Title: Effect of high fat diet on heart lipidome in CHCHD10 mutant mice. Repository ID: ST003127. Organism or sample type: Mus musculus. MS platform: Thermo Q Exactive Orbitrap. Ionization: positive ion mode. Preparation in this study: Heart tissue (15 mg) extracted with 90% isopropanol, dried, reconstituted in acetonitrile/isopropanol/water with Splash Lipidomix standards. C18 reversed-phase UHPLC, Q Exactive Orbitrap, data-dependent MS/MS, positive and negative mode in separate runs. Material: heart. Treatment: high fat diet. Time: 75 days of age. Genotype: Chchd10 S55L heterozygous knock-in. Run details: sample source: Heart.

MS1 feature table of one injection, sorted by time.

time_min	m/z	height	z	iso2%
27.57	904.5891	1.5e6	1	-
27.57	874.7848	1.4e6	1	-
27.57	876.7993	1.4e6	1	-
27.57	902.8146	1.4e6	1	-
27.57	818.5881	1.4e6	1	-
27.57	750.5409	1.4e6	1	-
27.57	790.5354	1.3e6	1	-
27.57	759.6351	1.3e6	1	-
27.57	776.5570	1.3e6	1	-
27.57	764.5217	1.3e6	1	-
27.57	792.5876	1.3e6	1	-
27.57	766.5724	1.1e6	1	-
27.57	815.6958	1.1e6	1	-
27.57	752.5580	1.1e6	1	-
27.57	794.6034	1.1e6	-	-
27.57	753.6129	1.0e6	1	-
27.57	627.5349	1.0e6	1	30
27.57	856.5722	1.0e6	1	-
27.57	931.7079	9.6e5	-	-
27.57	780.5503	9.2e5	1	-
27.57	824.5513	9.2e5	1	-
27.57	858.5842	8.3e5	1	-
27.57	757.6206	8.0e5	-	-
27.57	898.7843	7.9e5	1	-
27.57	778.5712	7.5e5	-	-
27.57	842.5887	7.5e5	-	-
27.57	800.6146	7.5e5	1	20
27.57	740.5217	7.4e5	1	-
27.57	1165.1347	7.3e5	-	-
27.57	785.6511	7.2e5	-	-
27.57	776.9255	7.1e5	-	-
27.57	840.5733	7.0e5	1	-
27.57	603.5337	6.8e5	1	-
27.57	801.6826	6.8e5	1	-
27.57	788.5429	6.8e5	1	-
27.57	774.5948	6.6e5	-	-
27.57	934.9062	6.6e5	1	-
27.57	716.5208	6.5e5	1	-
27.57	650.4750	6.5e5	-	-
27.57	724.5261	6.2e5	-	-
27.57	746.6040	6.2e5	-	-
27.57	931.5059	6.0e5	1	-
27.57	811.6660	6.0e5	-	-
27.57	638.5708	5.5e5	1	-
27.57	774.5394	5.4e5	-	-
27.57	848.5538	5.4e5	-	-
27.57	742.5731	5.3e5	1	-
27.57	1119.0346	5.2e5	-	-
27.57	850.7840	5.2e5	1	-
27.57	577.5184	5.0e5	1	-
27.57	848.7680	5.0e5	1	-
27.57	864.5718	5.0e5	-	-
27.57	836.5428	4.7e5	1	-
27.57	636.5552	4.6e5	-	-
27.57	798.5622	4.6e5	-	-
27.57	935.5077	4.5e5	1	-
27.57	745.5915	4.5e5	-	-
27.57	872.5601	4.5e5	-	-
27.57	777.2600	4.5e5	-	-
27.57	812.6541	4.3e5	-	-
27.57	776.4249	4.3e5	3	-
27.57	601.5185	4.2e5	-	-
27.57	663.4526	4.2e5	-	-
27.57	1121.4613	4.2e5	-	-
27.57	796.6220	4.1e5	-	-
27.57	826.5636	4.0e5	-	-
27.57	872.7688	3.9e5	1	-
27.57	718.5349	3.9e5	-	-
27.57	888.5659	3.8e5	1	-
27.57	829.7967	3.7e5	-	-
27.57	1168.1303	3.6e5	2	-
27.57	524.3709	3.6e5	1	-
27.57	608.3904	3.5e5	-	-
27.57	772.5480	3.5e5	-	-
27.57	844.6016	3.4e5	-	-
27.57	799.6682	3.3e5	-	-
27.57	935.3075	3.2e5	-	-
27.57	1119.4608	3.2e5	-	-
27.57	650.4375	3.2e5	-	-
27.57	924.7992	3.2e5	1	-
27.57	1119.6041	3.1e5	-	-
27.57	930.8458	3.1e5	-	-
27.57	928.8296	3.0e5	-	-
27.57	874.5780	3.0e5	-	-
27.57	1125.7455	3.0e5	-	-
27.57	1114.4631	2.9e5	-	-
27.57	594.5810	2.9e5	-	-
27.57	838.5586	2.8e5	-	-
27.57	513.5367	2.8e5	-	-
27.59	703.5740	1.1e6	1	-
27.59	732.5530	4.2e5	-	-
27.59	1118.7473	3.9e5	1	-
27.59	804.5510	3.8e5	-	-
27.59	887.5630	3.7e5	-	-
27.59	738.6455	3.5e5	1	-
27.59	779.4246	3.3e5	-	-
27.59	729.5893	3.2e5	-	-
27.65	830.5681	1.4e6	1	-
27.65	756.5514	4.2e5	1	-
27.65	565.5659	3.1e5	-	-
27.65	662.5716	3.0e5	1	-
